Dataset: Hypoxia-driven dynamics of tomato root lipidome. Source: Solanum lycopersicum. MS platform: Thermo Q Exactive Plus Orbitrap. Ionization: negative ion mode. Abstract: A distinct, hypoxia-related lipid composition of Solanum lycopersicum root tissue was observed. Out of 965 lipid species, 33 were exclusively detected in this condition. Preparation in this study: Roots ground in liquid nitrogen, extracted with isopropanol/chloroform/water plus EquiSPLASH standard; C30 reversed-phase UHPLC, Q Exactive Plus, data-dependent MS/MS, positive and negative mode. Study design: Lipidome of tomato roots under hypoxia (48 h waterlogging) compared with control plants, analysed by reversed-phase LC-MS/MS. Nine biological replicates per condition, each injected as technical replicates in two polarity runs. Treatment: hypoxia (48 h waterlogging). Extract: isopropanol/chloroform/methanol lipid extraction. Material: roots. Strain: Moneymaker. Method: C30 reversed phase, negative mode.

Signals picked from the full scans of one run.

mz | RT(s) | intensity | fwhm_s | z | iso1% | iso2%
187.888 | 1273 | 6.0e4 | 16 | - | - | -
258.901 | 1274 | 3.3e5 | 14 | - | - | -
219.878 | 1274 | 2.0e5 | 16 | - | - | -
146.921 | 1274 | 1.3e5 | 15 | - | - | -
218.877 | 1274 | 1.1e5 | 17 | - | - | -
180.972 | 1274 | 7.0e4 | 21 | - | - | -
330.857 | 1274 | 6.1e4 | 14 | - | - | -
156.980 | 1274 | 4.7e5 | 26 | - | - | -
113.925 | 1274 | 3.5e5 | 9 | - | - | -
222.878 | 1274 | 3.2e5 | 17 | - | - | -
134.893 | 1274 | 2.8e5 | 8 | - | - | -
248.960 | 1274 | 2.4e5 | 21 | 1 | 7 | -
117.918 | 1274 | 2.1e5 | 7 | - | - | -
213.910 | 1274 | 1.7e5 | 20 | - | - | -
131.034 | 1274 | 1.2e5 | 41 | - | - | -
190.888 | 1274 | 9.9e4 | 17 | - | - | -
259.900 | 1274 | 8.3e4 | 11 | - | - | -
145.926 | 1274 | 8.0e4 | 16 | - | - | -
146.926 | 1274 | 7.3e4 | 17 | - | - | -
159.893 | 1274 | 6.7e4 | 16 | - | - | -
112.980 | 1275 | 1.8e5 | 13 | - | - | -
261.914 | 1275 | 7.8e4 | 37 | - | - | -
113.024 | 1275 | 7.2e4 | 4 | - | - | -
158.990 | 1278 | 9.6e4 | 9 | - | - | -
888.670 | 1278 | 9.3e4 | 11 | 1 | 55 | -
127.039 | 1278 | 6.4e4 | 6 | - | - | -
843.635 | 1281 | 3.5e5 | 9 | 1 | 54 | -
112.981 | 1281 | 1.5e5 | 4 | - | - | -
127.039 | 1281 | 5.9e4 | 5 | - | - | -
845.642 | 1283 | 6.5e4 | 9 | - | - | -
158.990 | 1283 | 7.7e4 | 3 | - | - | -
815.627 | 1283 | 5.9e4 | 13 | - | - | -
113.987 | 1285 | 4.7e5 | 2 | - | - | -
740.641 | 1285 | 1.8e5 | 10 | 1 | 53 | 16
976.737 | 1285 | 1.2e5 | 11 | 1 | 73 | 23
113.925 | 1286 | 1.8e5 | 7 | - | - | -
808.628 | 1288 | 1.6e5 | 8 | 1 | 48 | 18
854.618 | 1288 | 1.2e5 | 8 | 1 | 58 | 20
698.630 | 1288 | 7.7e4 | 10 | 1 | 62 | -
156.980 | 1291 | 4.5e5 | 12 | - | - | -
158.990 | 1291 | 1.1e5 | 8 | - | - | -
333.856 | 1291 | 5.9e4 | 18 | - | - | -
334.855 | 1291 | 5.9e4 | 11 | - | - | -
236.930 | 1291 | 5.8e4 | 28 | - | - | -
113.925 | 1292 | 3.1e5 | 7 | - | - | -
112.980 | 1292 | 1.8e5 | 9 | - | - | -
112.981 | 1292 | 1.6e5 | 9 | - | - | -
336.856 | 1292 | 7.9e4 | 23 | - | - | -
117.918 | 1293 | 1.9e5 | 8 | - | - | -
210.916 | 1293 | 9.6e4 | 24 | - | - | -
258.901 | 1294 | 3.6e5 | 15 | - | - | -
200.858 | 1294 | 1.4e5 | 14 | - | - | -
146.921 | 1294 | 1.3e5 | 23 | - | - | -
259.901 | 1294 | 8.4e4 | 15 | - | - | -
330.857 | 1294 | 5.9e4 | 10 | - | - | -
160.917 | 1294 | 2.2e5 | 9 | - | - | -
112.980 | 1294 | 1.8e5 | 5 | - | - | -
136.890 | 1294 | 1.4e5 | 12 | - | - | -
916.709 | 1294 | 1.2e5 | 14 | 1 | 63 | 25
142.928 | 1294 | 2.9e5 | 20 | - | - | -
176.912 | 1294 | 9.7e4 | 2 | - | - | -
134.920 | 1294 | 8.4e4 | 22 | - | - | -
118.935 | 1294 | 7.5e4 | 27 | - | - | -
117.935 | 1295 | 5.9e5 | 11 | - | - | -
134.893 | 1295 | 4.2e5 | 9 | - | - | -
113.023 | 1295 | 1.7e5 | 8 | - | - | -
112.981 | 1295 | 1.6e5 | 4 | - | - | -
664.623 | 1295 | 8.3e4 | 5 | - | - | -
810.556 | 1295 | 7.8e4 | 7 | 1 | 53 | 33
100.924 | 1296 | 1.9e5 | 22 | - | - | -
158.990 | 1296 | 1.0e5 | 10 | - | - | -
145.926 | 1296 | 8.6e4 | 23 | - | - | -
727.621 | 1296 | 7.1e4 | 8 | 1 | 50 | -
112.945 | 1297 | 1.2e5 | 2 | - | - | -
146.926 | 1297 | 7.5e4 | 24 | - | - | -
117.935 | 1298 | 5.4e5 | 19 | - | - | -
158.967 | 1298 | 5.9e4 | 22 | - | - | -
113.023 | 1300 | 1.5e5 | 6 | - | - | -
149.936 | 1302 | 3.5e5 | 23 | - | - | -
898.654 | 1302 | 1.8e5 | 10 | 1 | 61 | -
112.980 | 1302 | 1.7e5 | 12 | - | - | -
138.018 | 1302 | 1.5e5 | 21 | - | - | -
869.651 | 1302 | 1.1e5 | 9 | 1 | 54 | 25
728.642 | 1302 | 1.0e5 | 9 | 1 | 46 | 14
842.619 | 1302 | 6.0e4 | 8 | - | - | -
881.651 | 1303 | 2.9e5 | 9 | 1 | 71 | 23
127.039 | 1305 | 6.6e4 | 17 | - | - | -
121.028 | 1306 | 1.8e5 | 245 | - | - | -
294.950 | 1307 | 8.4e4 | 13 | 1 | 14 | -
113.925 | 1308 | 2.9e5 | 14 | - | - | -
854.619 | 1310 | 8.5e4 | 6 | 1 | 69 | 26
800.618 | 1311 | 1.9e5 | 8 | 1 | 50 | 17
740.641 | 1311 | 1.1e5 | 9 | 1 | 59 | -
808.629 | 1311 | 1.8e5 | 8 | 1 | 52 | 15
112.980 | 1312 | 2.0e5 | 9 | - | - | -
158.990 | 1312 | 1.1e5 | 34 | - | - | -
146.922 | 1312 | 1.0e5 | 39 | - | - | -
114.988 | 1312 | 1.3e5 | 59 | - | - | -
146.922 | 1314 | 1.1e5 | 3 | - | - | -
248.960 | 1316 | 3.8e5 | 19 | - | - | -
112.945 | 1316 | 1.4e5 | 11 | - | - | -
112.980 | 1317 | 2.2e5 | 16 | - | - | -
147.920 | 1317 | 7.8e4 | 178 | - | - | -
231.931 | 1318 | 2.1e5 | 33 | - | - | -
180.972 | 1318 | 8.0e4 | 24 | - | - | -
207.050 | 1318 | 7.4e4 | 869 | - | - | -
149.936 | 1319 | 3.4e5 | 17 | - | - | -
190.887 | 1319 | 1.0e5 | 21 | - | - | -
290.866 | 1319 | 7.7e4 | 34 | - | - | -
159.893 | 1320 | 7.0e4 | 18 | - | - | -
220.877 | 1322 | 2.4e5 | 21 | - | - | -
112.988 | 1322 | 2.2e5 | 320 | - | - | -
221.878 | 1322 | 1.5e5 | 21 | - | - | -
336.856 | 1322 | 1.1e5 | 17 | 1 | 16 | -
188.887 | 1322 | 6.5e4 | 22 | - | - | -
184.889 | 1322 | 6.2e4 | 21 | - | - | -
113.023 | 1323 | 1.7e5 | 13 | - | - | -
187.888 | 1323 | 6.6e4 | 32 | - | - | -
212.849 | 1323 | 6.6e4 | 18 | - | - | -
112.980 | 1325 | 1.9e5 | 9 | - | - | -
131.034 | 1325 | 1.1e5 | 162 | - | - | -
826.633 | 1325 | 8.2e4 | 10 | 1 | 68 | -
149.936 | 1327 | 3.7e5 | 6 | - | - | -
127.039 | 1327 | 6.0e4 | 8 | - | - | -
895.667 | 1327 | 8.0e4 | 10 | 1 | 75 | 31
112.980 | 1328 | 1.9e5 | 5 | - | - | -
586.529 | 1328 | 1.3e5 | 10 | 1 | 20 | -
134.894 | 1328 | 2.5e5 | 4 | - | - | -
112.946 | 1329 | 1.2e5 | 4 | - | - | -
694.636 | 1329 | 2.7e5 | 8 | 1 | 49 | -
585.525 | 1329 | 2.6e5 | 11 | - | - | -
113.024 | 1329 | 1.2e5 | 3 | - | - | -
930.725 | 1330 | 6.5e4 | 10 | 1 | 57 | 21
142.928 | 1331 | 3.0e5 | 15 | - | - | -
219.878 | 1331 | 2.2e5 | 32 | - | - | -
213.910 | 1331 | 2.0e5 | 20 | - | - | -
762.623 | 1331 | 7.3e4 | 8 | 1 | 44 | -
214.909 | 1331 | 6.6e4 | 11 | - | - | -
102.930 | 1331 | 5.9e4 | 16 | - | - | -
156.980 | 1332 | 4.6e5 | 20 | 1 | 5 | 11
258.901 | 1332 | 3.8e5 | 17 | - | - | -
134.893 | 1332 | 3.2e5 | 9 | - | - | -
114.933 | 1332 | 2.4e5 | 19 | - | - | -
101.932 | 1332 | 2.2e5 | 19 | - | - | -
160.917 | 1332 | 2.1e5 | 19 | - | - | -
100.924 | 1332 | 1.9e5 | 10 | - | - | -
121.028 | 1332 | 1.8e5 | 61 | - | - | -
112.944 | 1332 | 1.3e5 | 6 | - | - | -
136.890 | 1332 | 1.1e5 | 17 | - | - | -
197.962 | 1332 | 9.6e4 | 24 | - | - | -
668.620 | 1332 | 7.9e4 | 7 | 1 | 50 | -
160.892 | 1332 | 6.8e4 | 13 | - | - | -
330.857 | 1332 | 6.0e4 | 18 | - | - | -
113.925 | 1333 | 4.0e5 | 10 | - | - | -
222.878 | 1333 | 3.5e5 | 32 | - | - | -
117.918 | 1333 | 2.4e5 | 16 | - | - | -
112.980 | 1333 | 1.9e5 | 10 | - | - | -
112.981 | 1333 | 1.6e5 | 9 | - | - | -
200.858 | 1333 | 1.5e5 | 17 | - | - | -
131.914 | 1333 | 1.5e5 | 19 | - | - | -
224.880 | 1333 | 1.4e5 | 31 | - | - | -
146.921 | 1333 | 1.3e5 | 11 | - | - | -
218.877 | 1333 | 1.3e5 | 21 | - | - | -
210.916 | 1333 | 1.1e5 | 19 | - | - | -
162.892 | 1333 | 1.1e5 | 50 | - | - | -
259.901 | 1333 | 9.7e4 | 17 | - | - | -
333.856 | 1333 | 7.9e4 | 17 | - | - | -
159.893 | 1333 | 7.7e4 | 14 | - | - | -
115.915 | 1333 | 6.3e4 | 8 | - | - | -
133.922 | 1334 | 3.2e5 | 19 | 1 | 12 | -
216.879 | 1334 | 2.0e5 | 32 | - | - | -
138.018 | 1334 | 1.6e5 | 38 | 1 | 11 | -
130.928 | 1334 | 1.5e5 | 19 | - | - | -
334.855 | 1334 | 7.6e4 | 17 | - | - | -
156.894 | 1334 | 5.9e4 | 24 | - | - | -
724.646 | 1335 | 3.1e5 | 6 | 1 | 59 | 13
838.630 | 1335 | 2.5e5 | 7 | 1 | 64 | 21
271.016 | 1335 | 1.5e5 | 35 | - | - | -
792.634 | 1335 | 1.5e5 | 6 | 1 | 55 | -
294.950 | 1335 | 1.0e5 | 20 | 1 | 16 | -
112.946 | 1336 | 8.3e4 | 5 | - | - | -
112.980 | 1336 | 1.1e5 | 4 | - | - | -
228.905 | 1338 | 1.6e5 | 25 | - | - | -
113.023 | 1338 | 1.3e5 | 5 | - | - | -
113.987 | 1342 | 2.2e5 | 6 | - | - | -
883.667 | 1346 | 2.5e5 | 8 | 1 | 62 | 20
112.981 | 1348 | 7.3e4 | 8 | - | - | -
112.945 | 1348 | 6.3e4 | 6 | - | - | -
113.023 | 1349 | 7.9e4 | 2 | - | - | -
113.987 | 1351 | 2.8e5 | 4 | - | - | -
112.946 | 1352 | 6.9e4 | 2 | - | - | -
112.980 | 1352 | 1.1e5 | 5 | - | - | -
112.945 | 1354 | 1.0e5 | 4 | - | - | -
116.920 | 1355 | 3.6e5 | 6 | - | - | -
712.646 | 1355 | 2.7e5 | 8 | 1 | 44 | 14
142.928 | 1355 | 1.2e5 | 4 | - | - | -
637.556 | 1355 | 6.9e4 | 11 | 1 | 54 | -
113.925 | 1356 | 2.1e5 | 5 | - | - | -
780.634 | 1356 | 1.0e5 | 8 | 1 | 50 | -
117.935 | 1359 | 5.2e5 | 6 | - | - | -
142.928 | 1360 | 2.4e5 | 4 | - | - | -
158.967 | 1360 | 5.9e4 | 8 | - | - | -
100.924 | 1361 | 1.5e5 | 8 | - | - | -
113.987 | 1362 | 5.8e5 | 15 | - | - | -
113.925 | 1362 | 3.7e5 | 4 | - | - | -
112.980 | 1362 | 1.8e5 | 12 | - | - | -
793.637 | 1362 | 1.3e5 | 8 | 1 | 30 | -
839.626 | 1362 | 1.0e5 | 10 | 1 | 36 | -
160.891 | 1362 | 8.5e4 | 3 | - | - | -
912.670 | 1362 | 5.9e4 | 7 | 1 | 42 | -
145.930 | 1362 | 1.4e5 | 26 | - | - | -
113.023 | 1363 | 1.6e5 | 4 | - | - | -
792.634 | 1363 | 2.8e5 | 8 | - | - | -
838.623 | 1363 | 1.8e5 | 8 | - | - | -
127.039 | 1363 | 6.0e4 | 18 | - | - | -
112.980 | 1364 | 1.7e5 | 8 | - | - | -
113.925 | 1365 | 4.1e5 | 12 | - | - | -
433.369 | 1365 | 1.9e5 | 27 | 1 | 31 | -
871.667 | 1365 | 1.0e5 | 7 | 1 | 58 | 19
333.856 | 1365 | 7.6e4 | 22 | - | - | -
158.968 | 1365 | 6.1e4 | 10 | - | - | -
134.894 | 1366 | 3.3e5 | 7 | - | - | -
100.924 | 1366 | 2.0e5 | 14 | - | - | -
114.988 | 1366 | 1.2e5 | 33 | - | - | -
112.980 | 1368 | 1.6e5 | 4 | - | - | -
271.016 | 1369 | 1.9e5 | 27 | - | - | -
131.914 | 1370 | 1.6e5 | 24 | - | - | -
845.651 | 1370 | 9.9e4 | 10 | 1 | 46 | 14
117.918 | 1371 | 2.5e5 | 19 | - | - | -
220.877 | 1371 | 2.4e5 | 23 | - | - | -
101.932 | 1371 | 2.3e5 | 24 | - | - | -
130.928 | 1371 | 1.6e5 | 24 | - | - | -
160.892 | 1371 | 9.0e4 | 11 | - | - | -
280.898 | 1371 | 7.5e4 | 19 | - | - | -
156.980 | 1372 | 4.8e5 | 27 | - | - | -
258.901 | 1372 | 4.6e5 | 21 | - | - | -
222.878 | 1372 | 4.3e5 | 22 | - | - | -
142.928 | 1372 | 3.9e5 | 19 | - | - | -
133.922 | 1372 | 3.6e5 | 25 | - | - | -
189.920 | 1372 | 3.4e5 | 27 | - | - | -
248.960 | 1372 | 3.2e5 | 27 | 1 | 10 | -
118.923 | 1372 | 3.2e5 | 22 | - | - | -
114.933 | 1372 | 2.8e5 | 24 | - | - | -
200.858 | 1372 | 1.8e5 | 21 | - | - | -
221.878 | 1372 | 1.8e5 | 23 | - | - | -
218.877 | 1372 | 1.7e5 | 22 | - | - | -
224.880 | 1372 | 1.5e5 | 24 | - | - | -
210.916 | 1372 | 1.4e5 | 23 | - | - | -
136.890 | 1372 | 1.4e5 | 21 | - | - | -
336.856 | 1372 | 1.2e5 | 21 | 1 | 15 | -
294.950 | 1372 | 1.2e5 | 26 | 1 | 13 | -
162.892 | 1372 | 1.1e5 | 24 | - | - | -
118.935 | 1372 | 9.5e4 | 23 | 1 | 11 | -
156.894 | 1372 | 9.3e4 | 23 | - | - | -
334.855 | 1372 | 8.9e4 | 21 | - | - | -
187.888 | 1372 | 8.3e4 | 21 | - | - | -
134.921 | 1372 | 8.3e4 | 26 | - | - | -
184.889 | 1372 | 7.8e4 | 23 | - | - | -
180.972 | 1372 | 7.7e4 | 28 | - | - | -
317.006 | 1372 | 7.3e4 | 25 | - | - | -
236.930 | 1372 | 7.3e4 | 26 | - | - | -
101.923 | 1372 | 6.9e4 | 24 | - | - | -
214.909 | 1372 | 6.3e4 | 25 | - | - | -
342.855 | 1372 | 5.9e4 | 28 | - | - | -
219.878 | 1373 | 2.6e5 | 23 | - | - | -
213.910 | 1373 | 2.3e5 | 24 | - | - | -
112.980 | 1373 | 2.0e5 | 12 | - | - | -
112.981 | 1373 | 1.8e5 | 13 | - | - | -
259.901 | 1373 | 1.2e5 | 19 | - | - | -
160.934 | 1373 | 6.1e4 | 21 | - | - | -
134.893 | 1373 | 3.8e5 | 9 | - | - | -
112.946 | 1373 | 1.2e5 | 15 | - | - | -
330.857 | 1373 | 6.9e4 | 21 | - | - | -
160.917 | 1374 | 2.6e5 | 24 | - | - | -
216.879 | 1374 | 2.4e5 | 23 | - | - | -
112.945 | 1374 | 1.4e5 | 7 | - | - | -
335.856 | 1374 | 5.8e4 | 20 | - | - | -
288.865 | 1374 | 5.8e4 | 22 | - | - | -
113.987 | 1375 | 5.6e5 | 17 | - | - | -
197.962 | 1375 | 1.2e5 | 27 | - | - | -
869.637 | 1375 | 1.1e5 | 8 | - | - | -
102.930 | 1375 | 6.8e4 | 24 | - | - | -
115.924 | 1375 | 5.8e4 | 25 | - | - | -
227.981 | 1375 | 9.9e4 | 22 | 1 | 22 | -
290.866 | 1375 | 8.7e4 | 14 | - | - | -
822.644 | 1376 | 2.8e5 | 7 | 1 | 54 | 16
113.023 | 1376 | 1.6e5 | 8 | - | - | -
190.887 | 1376 | 1.0e5 | 25 | - | - | -
814.633 | 1376 | 6.8e4 | 8 | 1 | 47 | -
137.034 | 1376 | 6.4e4 | 22 | - | - | -
204.940 | 1376 | 5.8e4 | 25 | - | - | -
112.987 | 1376 | 1.9e5 | 15 | - | - | -
868.634 | 1376 | 1.3e5 | 8 | - | - | -
188.887 | 1376 | 6.7e4 | 24 | - | - | -
160.892 | 1376 | 6.2e4 | 6 | - | - | -
754.657 | 1377 | 3.4e5 | 8 | 1 | 47 | 12
158.990 | 1377 | 1.0e5 | 29 | - | - | -
134.893 | 1379 | 3.1e5 | 6 | - | - | -
928.701 | 1379 | 1.7e5 | 8 | 1 | 60 | -
679.567 | 1379 | 7.2e4 | 7 | 1 | 47 | -
116.920 | 1380 | 4.8e5 | 3 | - | - | -
763.604 | 1380 | 6.6e4 | 5 | 1 | 56 | 32
112.981 | 1381 | 1.4e5 | 3 | - | - | -
599.541 | 1381 | 1.2e5 | 8 | 1 | 42 | 12
872.670 | 1384 | 4.9e5 | 9 | - | - | -
146.922 | 1384 | 1.4e5 | 20 | - | - | -
112.989 | 1384 | 1.0e5 | 3 | - | - | -
113.024 | 1384 | 1.0e5 | 2 | - | - | -
113.987 | 1385 | 2.8e5 | 2 | - | - | -
873.673 | 1386 | 1.4e5 | 9 | - | - | -
113.024 | 1388 | 6.1e4 | 2 | - | - | -
112.980 | 1389 | 8.1e4 | 6 | - | - | -
113.023 | 1389 | 7.6e4 | 3 | - | - | -
840.647 | 1390 | 7.9e4 | 16 | 1 | 57 | 16
112.980 | 1392 | 1.0e5 | 2 | - | - | -
983.732 | 1392 | 6.4e4 | 10 | 1 | 72 | 23
100.932 | 1393 | 2.9e5 | 2 | - | - | -
113.925 | 1395 | 1.3e5 | 4 | - | - | -
114.988 | 1395 | 8.8e4 | 10 | - | - | -
112.980 | 1397 | 1.9e5 | 9 | - | - | -
726.662 | 1397 | 1.0e5 | 8 | 1 | 66 | 17
852.648 | 1398 | 1.3e5 | 9 | 1 | 57 | 20
158.990 | 1398 | 1.1e5 | 6 | - | - | -
134.893 | 1400 | 3.0e5 | 16 | - | - | -
113.023 | 1400 | 1.7e5 | 8 | - | - | -
117.935 | 1401 | 4.4e5 | 4 | - | - | -
220.877 | 1401 | 2.4e5 | 25 | - | - | -
136.890 | 1401 | 1.0e5 | 27 | - | - | -
259.901 | 1401 | 7.7e4 | 12 | - | - | -
187.888 | 1401 | 6.6e4 | 26 | - | - | -
113.925 | 1402 | 2.9e5 | 7 | - | - | -
112.980 | 1402 | 2.0e5 | 11 | - | - | -
200.858 | 1402 | 1.4e5 | 12 | - | - | -
188.887 | 1402 | 7.6e4 | 25 | - | - | -
600.544 | 1402 | 6.4e4 | 14 | - | - | -
145.926 | 1402 | 5.9e4 | 27 | - | - | -
142.928 | 1402 | 2.7e5 | 15 | - | - | -
258.901 | 1403 | 3.8e5 | 12 | - | - | -
118.923 | 1403 | 2.4e5 | 12 | - | - | -
224.880 | 1403 | 1.6e5 | 14 | - | - | -
145.930 | 1403 | 1.2e5 | 28 | - | - | -
117.935 | 1403 | 5.6e5 | 22 | - | - | -
222.878 | 1403 | 3.7e5 | 16 | - | - | -
663.572 | 1403 | 3.3e5 | 9 | 1 | 48 | 18
113.925 | 1403 | 3.2e5 | 5 | - | - | -
133.922 | 1403 | 2.7e5 | 28 | - | - | -
219.878 | 1403 | 2.2e5 | 15 | - | - | -
213.910 | 1403 | 1.7e5 | 14 | - | - | -
121.028 | 1403 | 1.6e5 | 25 | - | - | -
100.924 | 1403 | 1.6e5 | 28 | - | - | -
221.878 | 1403 | 1.4e5 | 16 | - | - | -
131.914 | 1403 | 1.4e5 | 27 | 1 | 9 | -
162.892 | 1403 | 1.1e5 | 28 | - | - | -
334.855 | 1403 | 7.8e4 | 13 | - | - | -
330.857 | 1403 | 7.1e4 | 14 | - | - | -
118.935 | 1403 | 7.0e4 | 15 | - | - | -
149.936 | 1404 | 4.0e5 | 87 | - | - | -
114.933 | 1404 | 2.1e5 | 28 | - | - | -
216.879 | 1404 | 2.1e5 | 15 | - | - | -
112.945 | 1404 | 1.5e5 | 10 | - | - | -
218.877 | 1404 | 1.5e5 | 14 | - | - | -
271.016 | 1404 | 1.5e5 | 11 | - | - | -
130.928 | 1404 | 1.2e5 | 28 | - | - | -
599.541 | 1404 | 1.1e5 | 16 | - | - | -
210.916 | 1404 | 1.1e5 | 14 | - | - | -
738.662 | 1404 | 7.9e4 | 8 | 1 | 48 | -
335.856 | 1404 | 5.8e4 | 14 | - | - | -
248.960 | 1405 | 2.8e5 | 10 | - | - | -
112.980 | 1405 | 2.2e5 | 17 | - | - | -
101.932 | 1405 | 1.9e5 | 27 | 1 | 9 | -
190.888 | 1405 | 1.2e5 | 15 | - | - | -
294.950 | 1405 | 1.2e5 | 11 | - | - | -
158.990 | 1405 | 1.0e5 | 26 | - | - | -
290.866 | 1405 | 8.5e4 | 14 | - | - | -
317.006 | 1405 | 7.1e4 | 11 | - | - | -
917.705 | 1405 | 6.3e4 | 9 | 1 | 32 | -
284.867 | 1405 | 6.1e4 | 13 | - | - | -
184.889 | 1405 | 6.0e4 | 27 | - | - | -
117.927 | 1405 | 5.1e5 | 28 | - | - | -
117.918 | 1405 | 2.0e5 | 26 | - | - | -
160.917 | 1405 | 1.9e5 | 27 | - | - | -
287.866 | 1405 | 6.0e4 | 15 | - | - | -
189.920 | 1406 | 2.5e5 | 28 | - | - | -
112.944 | 1406 | 1.5e5 | 6 | - | - | -
118.925 | 1406 | 1.4e5 | 7 | - | - | -
180.972 | 1406 | 7.4e4 | 14 | - | - | -
156.894 | 1406 | 6.6e4 | 14 | - | - | -
112.987 | 1406 | 1.8e5 | 27 | - | - | -
113.023 | 1406 | 1.6e5 | 9 | - | - | -
197.962 | 1406 | 1.3e5 | 10 | - | - | -
336.856 | 1406 | 1.1e5 | 16 | - | - | -
916.702 | 1406 | 1.1e5 | 9 | - | - | -
333.856 | 1406 | 8.3e4 | 14 | - | - | -
160.892 | 1407 | 8.3e4 | 15 | - | - | -
127.039 | 1410 | 6.0e4 | 7 | - | - | -
212.849 | 1412 | 7.2e4 | 22 | - | - | -
146.922 | 1412 | 1.3e5 | 18 | - | - | -
112.945 | 1412 | 1.3e5 | 6 | - | - | -
210.848 | 1413 | 5.8e4 | 16 | - | - | -
113.987 | 1414 | 5.4e5 | 13 | - | - | -
